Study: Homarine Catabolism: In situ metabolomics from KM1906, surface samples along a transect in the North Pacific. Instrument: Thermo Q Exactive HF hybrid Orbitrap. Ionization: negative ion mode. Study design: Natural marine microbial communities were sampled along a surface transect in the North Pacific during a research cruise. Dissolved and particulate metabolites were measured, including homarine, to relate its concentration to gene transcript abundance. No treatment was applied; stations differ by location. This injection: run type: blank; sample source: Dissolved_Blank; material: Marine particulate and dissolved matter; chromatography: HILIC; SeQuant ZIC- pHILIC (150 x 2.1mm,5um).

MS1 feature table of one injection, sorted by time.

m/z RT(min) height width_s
157.051 10.18 2.0e5 29
212.131 10.18 1.6e5 18
171.138 10.18 1.2e5 22
173.082 10.18 7.5e4 20
184.991 10.18 7.4e4 15
286.912 10.18 7.3e4 30
156.951 10.18 7.1e4 7
96.056 10.18 5.9e4 7
144.056 10.18 5.8e4 7
95.024 10.20 1.3e5 18
173.961 10.20 8.3e4 28
110.035 10.21 1.3e5 20
99.019 10.21 7.8e4 11
101.023 10.21 7.7e4 18
84.019 10.21 6.9e4 9
195.906 10.23 1.0e5 33
227.047 10.24 1.1e5 14
394.858 10.24 8.4e4 7
170.996 10.24 5.2e4 17
130.040 10.26 3.1e5 6
105.045 10.26 2.9e5 10
120.056 10.26 2.8e5 22
133.051 10.26 2.7e5 9
121.051 10.26 2.5e5 5
171.067 10.26 2.5e5 19
134.035 10.26 2.2e5 9
212.235 10.26 2.1e5 13
159.066 10.26 1.8e5 4
71.013 10.26 1.6e5 26
93.008 10.26 1.0e5 28
74.024 10.26 7.8e4 36
200.944 10.26 7.5e4 11
121.040 10.26 7.1e4 19
94.029 10.26 6.3e4 8
228.915 10.27 7.2e4 11
87.008 10.29 8.1e4 8
184.967 10.32 8.3e4 25
269.942 10.32 6.6e4 8
178.962 10.32 6.2e4 16
123.981 10.32 4.7e4 25
82.029 10.34 3.2e5 7
92.024 10.34 2.6e5 12
148.051 10.34 2.5e5 6
123.055 10.34 2.4e5 8
82.040 10.34 2.2e5 8
136.051 10.34 2.2e5 13
107.024 10.34 1.5e5 18
138.066 10.34 1.2e5 7
97.040 10.34 9.3e4 30
112.998 10.34 8.8e4 6
272.883 10.35 6.3e4 6
212.017 10.37 1.5e5 26
61.037 10.37 7.3e4 13
135.970 10.37 5.3e4 6
316.880 10.37 4.7e4 11
334.880 10.38 7.5e4 26
335.902 10.38 6.6e4 9
206.046 10.40 7.7e4 9
117.928 10.42 7.8e4 19
111.019 10.42 7.3e4 8
107.049 10.42 4.7e4 10
354.866 10.43 1.4e5 81
114.019 10.43 8.6e4 32
61.017 10.45 2.9e5 5
298.914 10.45 6.2e4 6
99.044 10.45 5.2e4 11
414.876 10.46 6.7e4 9
221.023 10.48 1.4e5 11
204.913 10.48 8.7e4 44
406.869 10.48 7.8e4 11
87.008 10.48 6.8e4 11
212.132 10.49 1.3e5 43
341.109 10.49 4.3e4 7
143.071 10.51 5.8e4 7
254.907 10.53 1.2e5 64
117.091 10.53 9.4e4 45
227.048 10.53 9.4e4 14
436.858 10.53 6.3e4 5
123.891 10.53 4.5e4 9
61.002 10.54 2.4e5 10
332.884 10.54 1.6e5 45
123.959 10.54 4.9e4 8
394.859 10.56 6.8e4 7
157.086 10.56 5.6e4 12
135.035 10.57 6.6e4 36
63.961 10.57 6.2e4 12
146.097 10.59 6.7e4 24
112.998 10.59 5.1e4 9
165.040 10.60 4.6e4 5
221.154 10.62 5.5e4 10
150.066 10.65 9.0e4 10
130.040 10.65 8.6e4 6
177.078 10.65 6.8e4 6
215.082 10.67 5.1e4 7
212.016 10.68 1.2e5 17
272.883 10.68 5.8e4 11
358.881 10.71 1.0e5 109
222.926 10.71 5.2e4 7
168.024 10.73 8.9e4 13
345.962 10.73 6.2e4 12
127.025 10.75 1.0e5 17
273.989 10.75 8.0e4 13
379.975 10.76 1.1e5 14
279.054 10.76 8.5e4 10
112.998 10.76 6.2e4 7
96.969 10.76 5.7e4 12
323.980 10.78 1.0e5 13
94.931 10.78 6.5e4 5
79.956 10.78 6.2e4 9
227.045 10.79 1.0e5 37
256.236 10.81 8.6e4 54
130.027 10.83 1.3e5 18
212.019 10.83 1.1e5 5
173.961 10.84 7.4e4 13
161.045 10.86 9.7e4 31
298.914 10.86 7.9e4 26
71.013 10.86 7.8e4 20
222.926 10.86 5.9e4 5
145.051 10.87 3.1e5 9
68.013 10.87 2.3e5 17
77.968 10.87 1.5e5 139
200.944 10.87 7.2e4 9
146.097 10.87 6.3e4 16
136.936 10.87 6.3e4 16
172.007 10.87 5.4e4 6
414.876 10.87 4.8e4 7
199.170 10.89 1.1e5 28
65.013 10.90 2.9e5 8
136.051 10.90 2.1e5 10
82.040 10.90 1.7e5 9
148.051 10.90 1.6e5 7
122.034 10.90 1.3e5 21
133.051 10.90 1.3e5 7
124.051 10.90 7.4e4 8
156.951 10.90 7.3e4 28
123.912 10.90 4.6e4 6
227.047 10.92 8.6e4 8
107.049 10.92 6.7e4 11
105.045 10.94 1.9e5 9
130.040 10.94 1.6e5 9
157.051 10.94 1.2e5 35
186.078 10.94 9.2e4 7
189.077 10.94 6.1e4 17
93.017 10.94 4.0e4 11
157.988 10.95 7.1e4 26
394.859 10.95 6.3e4 12
215.082 10.95 5.9e4 7
239.140 10.95 4.7e4 9
206.046 10.95 4.6e4 14
63.961 10.97 6.8e4 17
199.007 10.97 5.9e4 10
436.858 10.97 5.6e4 5
334.896 10.97 4.3e4 9
91.058 10.98 3.2e5 17
117.928 10.98 5.5e4 6
61.001 11.03 2.9e5 8
211.912 11.03 2.3e5 11
222.926 11.03 8.0e4 18
96.969 11.03 6.3e4 8
244.905 11.03 5.9e4 8
300.904 11.05 2.5e5 180
406.869 11.05 7.5e4 16
177.040 11.05 6.0e4 4
145.051 11.06 2.4e5 9
123.055 11.06 1.4e5 10
187.062 11.06 5.6e4 10
314.874 11.08 5.3e4 9
121.051 11.09 1.5e5 7
110.035 11.09 9.1e4 20
138.066 11.09 8.4e4 6
132.056 11.11 3.1e5 10
171.067 11.11 1.2e5 8
133.051 11.11 9.5e4 12
124.051 11.11 7.7e4 12
228.915 11.11 7.7e4 38
131.035 11.12 1.2e5 14
112.998 11.12 6.2e4 8
316.880 11.14 7.3e4 22
212.132 11.16 1.3e5 24
196.936 11.16 9.7e4 24
195.906 11.16 9.0e4 17
157.011 11.16 8.3e4 13
156.954 11.17 2.9e5 102
394.859 11.17 7.2e4 9
117.928 11.19 5.0e4 10
123.984 11.19 4.1e4 11
95.024 11.20 1.0e5 6
87.008 11.20 6.2e4 7
161.045 11.23 8.9e4 50
204.913 11.23 8.1e4 17
61.017 11.25 3.0e5 5
256.236 11.25 6.0e4 5
186.078 11.27 8.8e4 25
143.071 11.27 6.3e4 5
195.939 11.28 1.4e5 178
215.083 11.28 7.0e4 32
293.176 11.28 6.0e4 18
166.022 11.30 1.6e5 14
61.036 11.30 9.5e4 67
436.858 11.30 7.4e4 10
